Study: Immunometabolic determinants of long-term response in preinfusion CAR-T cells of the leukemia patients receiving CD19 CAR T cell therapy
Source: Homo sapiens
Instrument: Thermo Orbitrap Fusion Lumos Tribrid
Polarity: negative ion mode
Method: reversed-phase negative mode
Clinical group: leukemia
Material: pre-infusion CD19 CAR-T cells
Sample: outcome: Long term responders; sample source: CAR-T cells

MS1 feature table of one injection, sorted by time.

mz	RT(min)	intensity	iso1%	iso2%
225.8974	0.55	1.3e6	3	33
112.9857	0.55	3.9e5	-	-
135.9021	0.55	3.7e5	-	-
233.9309	0.55	3.7e5	5	9
215.8684	0.56	5.7e5	-	-
116.9286	0.66	6.6e6	0	3
117.9287	0.66	8.0e5	-	-
261.8510	0.66	7.4e5	-	-
115.9208	0.75	6.9e5	-	-
173.9263	0.75	5.9e5	-	-
129.9365	0.75	5.5e5	-	-
304.9090	0.76	5.3e5	21	55
230.9089	0.76	4.7e5	24	-
144.9236	0.76	4.4e5	12	-
158.9788	0.77	6.0e6	11	2
275.9061	0.78	1.6e6	16	13
130.9838	0.78	1.3e6	11	14
466.8340	0.78	4.0e5	-	-
272.9590	0.79	3.1e6	26	25
389.8867	0.79	6.4e5	34	23
386.9395	0.79	4.9e5	-	-
174.9563	0.80	1.4e6	-	-
160.9763	0.80	8.5e5	-	-
288.9366	0.80	7.8e5	14	13
206.9720	0.81	4.3e5	-	-
178.9781	0.81	4.2e5	-	-
226.9662	0.83	2.4e6	13	12
411.8814	0.83	3.8e5	-	-
362.9416	0.84	3.5e6	16	12
294.9537	0.84	1.8e6	17	13
566.9041	0.84	1.5e6	21	-
430.9289	0.84	1.3e6	20	-
498.9167	0.84	1.2e6	22	15
634.8918	0.84	1.2e6	-	-
394.8914	0.84	8.7e5	-	-
371.9016	0.84	8.2e5	-	-
507.8766	0.84	7.6e5	12	-
365.8884	0.84	6.1e5	-	-
342.8734	0.84	4.9e5	-	-
378.9188	0.84	4.4e5	-	-
582.8808	0.84	4.4e5	-	-
575.8642	0.84	4.2e5	-	-
446.9056	0.84	4.1e5	-	-
514.8936	0.84	3.8e5	-	-
202.0888	0.85	1.4e6	-	-
439.8891	0.85	8.2e5	-	-
702.8794	0.85	8.1e5	-	-
770.8672	0.85	5.4e5	-	-
410.8611	0.85	4.5e5	-	-
478.8486	0.85	4.3e5	-	-
643.8520	0.85	4.2e5	-	-
501.8637	0.85	3.8e5	-	-
202.0548	0.86	4.8e5	-	-
815.8589	0.86	4.0e5	22	-
202.4764	0.87	5.2e5	-	-
246.9451	0.89	5.8e5	-	-
202.0896	0.90	5.2e6	-	-
869.3380	0.90	1.0e6	-	-
1031.3198	0.90	9.6e5	-	-
1070.1379	0.90	7.7e5	-	-
1370.7540	0.90	7.6e5	-	-
1115.4628	0.90	7.5e5	-	-
1352.7373	0.90	7.1e5	-	-
314.9329	0.90	6.9e5	-	-
1087.4767	0.90	5.6e5	-	-
1183.7801	0.90	5.6e5	-	-
1019.4886	0.90	5.0e5	-	-
1420.7264	0.90	4.6e5	-	-
1073.8002	0.90	4.6e5	-	-
1274.1007	0.90	4.4e5	-	-
1472.7407	0.90	4.1e5	-	-
1269.7780	0.90	4.0e5	-	-
1303.2700	0.90	3.9e5	-	-
452.9236	0.91	3.9e7	8	3
588.8986	0.91	3.9e7	11	4
520.9110	0.91	3.7e7	10	4
316.9484	0.91	3.5e7	6	2
248.9608	0.91	3.2e7	4	2
384.9360	0.91	3.1e7	7	2
656.8865	0.91	2.5e7	11	4
112.9858	0.91	2.3e7	3	1
724.8740	0.91	2.1e7	12	3
792.8617	0.91	1.6e7	13	-
860.8491	0.91	1.2e7	14	3
928.8371	0.91	7.7e6	19	-
180.9735	0.91	6.8e6	4	-
826.8558	0.91	6.2e6	12	-
758.8678	0.91	6.1e6	-	-
604.8730	0.91	5.8e6	11	-
996.8244	0.91	5.7e6	-	-
536.8852	0.91	5.5e6	-	-
672.8607	0.91	4.9e6	-	-
690.8803	0.91	4.9e6	-	-
894.8434	0.91	4.7e6	-	-
740.8481	0.91	4.7e6	11	8
468.8975	0.91	4.1e6	-	-
808.8359	0.91	3.6e6	-	-
1064.8120	0.91	3.6e6	23	-
766.8552	0.91	3.5e6	-	-
834.8429	0.91	3.3e6	-	-
